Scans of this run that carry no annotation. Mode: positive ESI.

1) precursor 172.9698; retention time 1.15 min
• 83.983 Th / 24
• 84.964 Th / 39
• 88.958 Th / 60
• 107.073 Th / 27
• 115.974 Th / 27
• 116.937 Th / 43
• 121.012 Th / 24
• 124.979 Th / 23
• 138.955 Th / 100
• 156.964 Th / 55

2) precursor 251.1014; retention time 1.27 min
• 113.074 Th / 7
• 158.988 Th / 8
• 174.985 Th / 10
• 176.031 Th / 6
• 180.924 Th / 12
• 186.056 Th / 6
• 198.923 Th / 17
• 216.942 Th / 13
• 234.952 Th / 100
• 235.942 Th / 7

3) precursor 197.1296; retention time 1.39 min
• 116.935 Th / 9
• 125.004 Th / 8
• 138.957 Th / 23
• 146.061 Th / 7
• 155.995 Th / 7
• 156.962 Th / 17
• 174.974 Th / 100
• 192.986 Th / 20
• 194.993 Th / 19
• 195.151 Th / 8

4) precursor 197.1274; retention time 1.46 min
• 120.955 Th / 11
• 137.076 Th / 8
• 138.954 Th / 28
• 140.961 Th / 7
• 156.968 Th / 15
• 174.976 Th / 100
• 176.981 Th / 13
• 188.975 Th / 10
• 192.983 Th / 19
• 194.987 Th / 14

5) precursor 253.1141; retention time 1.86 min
• 84.086 Th / 6
• 120.091 Th / 8
• 174.986 Th / 7
• 180.919 Th / 11
• 188.984 Th / 6
• 198.926 Th / 16
• 204.119 Th / 6
• 216.947 Th / 9
• 234.952 Th / 100
• 236.953 Th / 14

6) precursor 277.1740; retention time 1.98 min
• 84.965 Th / 18
• 100.081 Th / 77
• 118.090 Th / 32
• 170.968 Th / 15
• 188.973 Th / 43
• 234.952 Th / 100
• 235.952 Th / 13
• 236.954 Th / 14
• 252.962 Th / 54
• 266.948 Th / 16

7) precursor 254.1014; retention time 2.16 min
• 135.097 Th / 9
• 144.972 Th / 9
• 180.927 Th / 13
• 181.924 Th / 12
• 198.928 Th / 16
• 216.938 Th / 22
• 233.075 Th / 12
• 234.954 Th / 100
• 235.958 Th / 12
• 236.950 Th / 11

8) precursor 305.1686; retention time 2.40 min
• 82.073 Th / 20
• 84.086 Th / 9
• 86.102 Th / 10
• 100.080 Th / 100
• 130.093 Th / 10
• 137.111 Th / 19
• 156.065 Th / 9
• 188.083 Th / 8
• 221.157 Th / 10
• 263.906 Th / 14

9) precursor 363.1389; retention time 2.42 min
• 86.041 Th / 20
• 110.077 Th / 15
• 111.062 Th / 16
• 113.077 Th / 13
• 150.058 Th / 31
• 176.073 Th / 15
• 232.109 Th / 14
• 260.104 Th / 23
• 278.114 Th / 28
• 304.092 Th / 100

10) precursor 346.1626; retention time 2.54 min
• 184.074 Th / 45
• 185.087 Th / 26
• 186.094 Th / 17
• 198.084 Th / 10
• 246.115 Th / 11
• 256.133 Th / 12
• 284.128 Th / 60
• 285.133 Th / 100
• 286.140 Th / 11
• 302.119 Th / 11

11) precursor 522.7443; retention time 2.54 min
• 129.109 Th / 7
• 184.074 Th / 100
• 201.123 Th / 10
• 202.098 Th / 9
• 253.131 Th / 7
• 265.150 Th / 6
• 367.136 Th / 7
• 372.044 Th / 8
• 464.206 Th / 7
• 465.186 Th / 7

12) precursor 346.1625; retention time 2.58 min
• 130.059 Th / 12
• 168.078 Th / 19
• 171.061 Th / 10
• 184.077 Th / 40
• 185.085 Th / 52
• 186.090 Th / 21
• 198.090 Th / 12
• 284.126 Th / 71
• 285.134 Th / 100
• 286.138 Th / 16

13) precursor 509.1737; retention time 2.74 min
• 144.084 Th / 21
• 155.122 Th / 16
• 170.061 Th / 100
• 184.076 Th / 28
• 210.093 Th / 43
• 214.088 Th / 63
• 215.089 Th / 16
• 256.098 Th / 23
• 257.100 Th / 15
• 331.130 Th / 19

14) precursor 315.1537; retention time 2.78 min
• 80.055 Th / 6
• 84.087 Th / 17
• 129.104 Th / 6
• 134.100 Th / 100
• 135.103 Th / 11
• 162.053 Th / 12
• 200.130 Th / 12
• 235.109 Th / 5
• 256.051 Th / 6
• 285.139 Th / 5

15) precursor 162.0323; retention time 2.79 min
• 89.043 Th / 19
• 107.051 Th / 8
• 116.053 Th / 100
• 117.056 Th / 9
• 133.054 Th / 19
• 134.064 Th / 36
• 143.036 Th / 8
• 144.046 Th / 44
• 145.049 Th / 8
• 146.064 Th / 10

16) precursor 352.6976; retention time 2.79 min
• 84.086 Th / 13
• 86.101 Th / 17
• 136.081 Th / 12
• 159.113 Th / 38
• 162.057 Th / 100
• 175.119 Th / 17
• 208.062 Th / 63
• 276.170 Th / 13
• 282.025 Th / 31
• 300.038 Th / 16

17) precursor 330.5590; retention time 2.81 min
• 162.057 Th / 100
• 163.060 Th / 11
• 208.061 Th / 28
• 238.038 Th / 12
• 246.009 Th / 10
• 254.034 Th / 11
• 256.049 Th / 16
• 264.017 Th / 11
• 282.028 Th / 42
• 300.039 Th / 25

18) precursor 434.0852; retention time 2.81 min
• 162.057 Th / 47
• 208.061 Th / 92
• 209.064 Th / 11
• 230.042 Th / 100
• 264.018 Th / 5
• 282.027 Th / 27
• 300.038 Th / 14

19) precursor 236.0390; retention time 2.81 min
• 134.063 Th / 10
• 144.046 Th / 16
• 146.063 Th / 12
• 162.056 Th / 100
• 163.061 Th / 22
• 164.073 Th / 10
• 202.019 Th / 13
• 210.044 Th / 10
• 228.017 Th / 10
• 228.056 Th / 10

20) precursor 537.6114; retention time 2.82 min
• 162.056 Th / 15
• 208.061 Th / 100
• 209.064 Th / 13
• 282.025 Th / 6
• 453.059 Th / 18
• 454.062 Th / 5
• 471.070 Th / 40
• 472.073 Th / 10

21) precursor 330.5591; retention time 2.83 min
• 162.057 Th / 100
• 163.061 Th / 7
• 208.060 Th / 14
• 238.038 Th / 12
• 246.008 Th / 11
• 256.049 Th / 21
• 264.018 Th / 13
• 282.027 Th / 62
• 283.029 Th / 8
• 300.038 Th / 11

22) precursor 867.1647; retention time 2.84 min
• 208.062 Th / 9
• 453.059 Th / 100
• 454.061 Th / 23
• 455.063 Th / 4
• 471.069 Th / 38
• 472.073 Th / 10

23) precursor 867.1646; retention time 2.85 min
• 208.062 Th / 10
• 453.058 Th / 100
• 454.060 Th / 21
• 455.066 Th / 5
• 471.069 Th / 39
• 472.071 Th / 9

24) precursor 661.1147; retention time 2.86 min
• 162.057 Th / 16
• 190.051 Th / 8
• 208.060 Th / 12
• 264.018 Th / 11
• 282.027 Th / 62
• 300.040 Th / 11
• 453.059 Th / 100
• 454.059 Th / 19
• 471.069 Th / 36
• 472.072 Th / 7

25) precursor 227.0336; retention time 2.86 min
• 116.054 Th / 9
• 134.065 Th / 10
• 144.047 Th / 24
• 162.056 Th / 100
• 163.062 Th / 12
• 174.023 Th / 8
• 184.009 Th / 9
• 192.035 Th / 7
• 202.019 Th / 9
• 210.045 Th / 19

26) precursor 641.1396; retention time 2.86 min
• 162.057 Th / 14
• 190.050 Th / 25
• 208.060 Th / 100
• 209.064 Th / 11
• 230.041 Th / 19
• 453.058 Th / 60
• 454.062 Th / 10
• 455.059 Th / 4
• 471.069 Th / 22
• 472.074 Th / 5

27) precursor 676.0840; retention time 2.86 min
• 162.057 Th / 23
• 190.051 Th / 20
• 208.062 Th / 35
• 396.040 Th / 18
• 397.041 Th / 27
• 423.026 Th / 22
• 424.029 Th / 14
• 425.035 Th / 16
• 469.029 Th / 100
• 470.033 Th / 22

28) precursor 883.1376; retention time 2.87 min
• 190.051 Th / 4
• 208.059 Th / 9
• 230.046 Th / 7
• 396.035 Th / 4
• 467.032 Th / 5
• 468.029 Th / 10
• 469.031 Th / 100
• 470.035 Th / 25
• 471.037 Th / 6

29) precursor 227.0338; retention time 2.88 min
• 116.055 Th / 11
• 134.063 Th / 14
• 144.045 Th / 20
• 162.056 Th / 100
• 163.061 Th / 12
• 174.027 Th / 8
• 184.972 Th / 7
• 202.019 Th / 7
• 210.045 Th / 24
• 220.024 Th / 7

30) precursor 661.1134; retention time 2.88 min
• 162.057 Th / 17
• 185.129 Th / 14
• 208.061 Th / 17
• 264.017 Th / 12
• 282.028 Th / 72
• 300.033 Th / 30
• 453.062 Th / 100
• 454.058 Th / 31
• 471.072 Th / 40
• 472.073 Th / 12

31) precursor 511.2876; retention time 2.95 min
• 112.117 Th / 28
• 116.079 Th / 17
• 129.141 Th / 29
• 155.125 Th / 16
• 171.002 Th / 12
• 195.069 Th / 17
• 437.204 Th / 37
• 494.258 Th / 39
• 495.265 Th / 15
• 511.288 Th / 100

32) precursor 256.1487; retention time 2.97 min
• 96.085 Th / 9
• 112.115 Th / 7
• 192.176 Th / 5
• 220.170 Th / 65
• 221.173 Th / 12
• 225.058 Th / 13
• 236.160 Th / 6
• 238.181 Th / 100
• 239.184 Th / 20
• 252.948 Th / 5

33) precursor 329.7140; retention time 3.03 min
• 105.061 Th / 11
• 110.076 Th / 9
• 120.083 Th / 20
• 132.047 Th / 100
• 133.051 Th / 9
• 175.120 Th / 23
• 212.139 Th / 11
• 240.132 Th / 12
• 244.108 Th / 54
• 245.110 Th / 12

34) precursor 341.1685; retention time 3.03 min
• 91.057 Th / 13
• 108.048 Th / 100
• 109.059 Th / 15
• 122.062 Th / 31
• 126.059 Th / 40
• 138.057 Th / 62
• 166.051 Th / 51
• 251.136 Th / 14
• 297.144 Th / 11
• 341.167 Th / 21

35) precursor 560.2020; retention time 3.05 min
• 201.054 Th / 69
• 256.058 Th / 21
• 291.062 Th / 17
• 323.091 Th / 100
• 324.090 Th / 16
• 394.161 Th / 19
• 422.155 Th / 69
• 423.158 Th / 24
• 439.185 Th / 66
• 440.184 Th / 21

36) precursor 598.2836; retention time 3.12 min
• 110.073 Th / 20
• 156.079 Th / 100
• 157.085 Th / 12
• 177.056 Th / 85
• 219.081 Th / 8
• 231.110 Th / 8
• 267.172 Th / 39
• 293.148 Th / 9
• 337.153 Th / 9
• 443.218 Th / 8

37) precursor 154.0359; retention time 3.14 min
• 81.056 Th / 6
• 98.016 Th / 8
• 106.053 Th / 5
• 117.063 Th / 5
• 119.070 Th / 7
• 128.052 Th / 100
• 129.053 Th / 16
• 145.054 Th / 8
• 146.062 Th / 60
• 150.091 Th / 6

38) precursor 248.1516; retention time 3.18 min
• 112.114 Th / 9
• 113.075 Th / 15
• 120.060 Th / 8
• 131.053 Th / 10
• 155.120 Th / 71
• 178.079 Th / 9
• 182.072 Th / 12
• 225.091 Th / 100
• 226.092 Th / 9
• 238.038 Th / 12

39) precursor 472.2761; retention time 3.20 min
• 107.053 Th / 19
• 146.061 Th / 100
• 192.068 Th / 36
• 235.141 Th / 22
• 236.128 Th / 55
• 248.020 Th / 33
• 266.032 Th / 92
• 267.037 Th / 21
• 279.135 Th / 25
• 472.269 Th / 21

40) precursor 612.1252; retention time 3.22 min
• 146.064 Th / 11
• 174.056 Th / 5
• 230.012 Th / 15
• 248.021 Th / 13
• 266.032 Th / 100
• 267.034 Th / 9
• 284.041 Th / 16
• 421.069 Th / 90
• 422.070 Th / 20
• 439.082 Th / 28

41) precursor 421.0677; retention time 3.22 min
• 146.062 Th / 9
• 186.022 Th / 12
• 191.115 Th / 10
• 222.044 Th / 12
• 230.013 Th / 27
• 238.037 Th / 36
• 240.057 Th / 39
• 248.022 Th / 20
• 266.032 Th / 100
• 284.046 Th / 23

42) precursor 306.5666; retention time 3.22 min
• 128.052 Th / 10
• 146.063 Th / 100
• 147.065 Th / 11
• 174.059 Th / 7
• 222.045 Th / 9
• 238.039 Th / 36
• 240.055 Th / 22
• 248.022 Th / 13
• 266.032 Th / 43
• 284.040 Th / 10

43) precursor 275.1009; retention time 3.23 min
• 129.072 Th / 44
• 130.073 Th / 18
• 156.085 Th / 90
• 167.074 Th / 17
• 168.082 Th / 23
• 184.077 Th / 100
• 202.018 Th / 17
• 220.026 Th / 26
• 234.951 Th / 53
• 238.038 Th / 83

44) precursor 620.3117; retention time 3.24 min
• 150.093 Th / 30
• 222.110 Th / 21
• 393.972 Th / 19
• 413.981 Th / 19
• 415.971 Th / 21
• 477.979 Th / 45
• 536.271 Th / 20
• 540.004 Th / 100
• 558.013 Th / 32
• 566.290 Th / 25

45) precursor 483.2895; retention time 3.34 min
• 107.058 Th / 7
• 162.055 Th / 8
• 187.109 Th / 6
• 206.120 Th / 11
• 241.053 Th / 6
• 250.143 Th / 10
• 253.140 Th / 100
• 254.142 Th / 8
• 271.144 Th / 6
• 396.142 Th / 7

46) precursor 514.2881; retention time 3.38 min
• 120.086 Th / 16
• 171.115 Th / 21
• 206.119 Th / 43
• 277.157 Th / 16
• 277.193 Th / 47
• 278.138 Th / 22
• 294.215 Th / 76
• 348.228 Th / 26
• 496.283 Th / 31
• 514.288 Th / 100

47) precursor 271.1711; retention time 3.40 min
• 105.073 Th / 16
• 107.053 Th / 100
• 112.117 Th / 44
• 113.075 Th / 39
• 133.071 Th / 15
• 135.047 Th / 23
• 150.071 Th / 65
• 155.121 Th / 27
• 163.079 Th / 28
• 191.070 Th / 41

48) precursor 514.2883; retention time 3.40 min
• 107.053 Th / 22
• 129.141 Th / 12
• 137.066 Th / 14
• 155.120 Th / 16
• 206.120 Th / 100
• 277.157 Th / 13
• 277.187 Th / 28
• 278.137 Th / 34
• 348.218 Th / 15
• 514.287 Th / 14

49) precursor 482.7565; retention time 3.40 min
• 86.102 Th / 19
• 136.079 Th / 12
• 175.120 Th / 20
• 187.145 Th / 100
• 211.143 Th / 9
• 213.090 Th / 9
• 215.140 Th / 72
• 225.077 Th / 10
• 425.213 Th / 26
• 480.226 Th / 10

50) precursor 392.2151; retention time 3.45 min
• 86.100 Th / 11
• 98.102 Th / 100
• 120.085 Th / 31
• 155.121 Th / 17
• 169.134 Th / 11
• 171.147 Th / 43
• 188.071 Th / 12
• 199.145 Th / 69
• 200.147 Th / 14
• 259.081 Th / 22

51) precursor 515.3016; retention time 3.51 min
• 130.088 Th / 17
• 144.104 Th / 46
• 146.083 Th / 48
• 173.130 Th / 27
• 188.089 Th / 16
• 206.120 Th / 100
• 207.113 Th / 16
• 227.102 Th / 21
• 259.163 Th / 39
• 277.189 Th / 20

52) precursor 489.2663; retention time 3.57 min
• 98.102 Th / 25
• 116.076 Th / 24
• 120.084 Th / 35
• 130.090 Th / 15
• 145.065 Th / 24
• 199.146 Th / 100
• 227.138 Th / 31
• 236.122 Th / 16
• 263.139 Th / 18
• 290.141 Th / 17

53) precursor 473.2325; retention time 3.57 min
• 107.050 Th / 18
• 110.072 Th / 21
• 169.135 Th / 13
• 179.068 Th / 13
• 206.116 Th / 100
• 207.124 Th / 14
• 236.125 Th / 21
• 255.100 Th / 20
• 455.239 Th / 17
• 473.236 Th / 20

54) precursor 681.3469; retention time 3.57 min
• 116.077 Th / 11
• 169.138 Th / 18
• 213.119 Th / 22
• 226.117 Th / 15
• 253.153 Th / 49
• 406.168 Th / 12
• 429.199 Th / 38
• 593.272 Th / 19
• 622.033 Th / 12
• 681.346 Th / 100

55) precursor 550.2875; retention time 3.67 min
• 120.087 Th / 17
• 206.117 Th / 100
• 207.123 Th / 23
• 213.156 Th / 16
• 220.132 Th / 24
• 223.143 Th / 13
• 247.122 Th / 16
• 279.132 Th / 14
• 425.244 Th / 27
• 550.284 Th / 38

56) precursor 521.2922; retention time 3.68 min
• 116.075 Th / 19
• 118.090 Th / 85
• 206.117 Th / 100
• 207.121 Th / 19
• 220.132 Th / 21
• 231.170 Th / 96
• 259.166 Th / 26
• 263.138 Th / 25
• 277.189 Th / 17
• 425.240 Th / 22

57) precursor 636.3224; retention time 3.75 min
• 263.138 Th / 100
• 293.148 Th / 24
• 323.160 Th / 55
• 341.172 Th / 24
• 359.179 Th / 23
• 440.217 Th / 23
• 470.227 Th / 40
• 555.282 Th / 30
• 585.290 Th / 50
• 621.310 Th / 39

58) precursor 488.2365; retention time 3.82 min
• 108.049 Th / 11
• 120.085 Th / 15
• 122.063 Th / 13
• 126.059 Th / 9
• 138.058 Th / 28
• 166.052 Th / 100
• 170.120 Th / 12
• 217.135 Th / 12
• 245.133 Th / 7
• 295.161 Th / 11

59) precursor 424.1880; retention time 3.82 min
• 124.078 Th / 13
• 180.104 Th / 100
• 181.107 Th / 11

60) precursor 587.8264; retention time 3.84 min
• 147.115 Th / 11
• 180.103 Th / 19
• 187.146 Th / 100
• 188.147 Th / 7
• 215.140 Th / 17
• 229.091 Th / 7
• 260.195 Th / 9
• 263.135 Th / 6
• 373.277 Th / 6
• 457.202 Th / 6

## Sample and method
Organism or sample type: Mus musculus
Mass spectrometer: maXis 4G
Preparation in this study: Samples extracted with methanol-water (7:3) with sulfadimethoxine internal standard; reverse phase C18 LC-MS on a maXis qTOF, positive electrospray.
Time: time point 1
Treatment: phenylalanocholic, leucocholic and tyrosocholic acid gavage
Material: feces
Extract: methanol-water (7:3)
Title: Bile acids gavage experiment
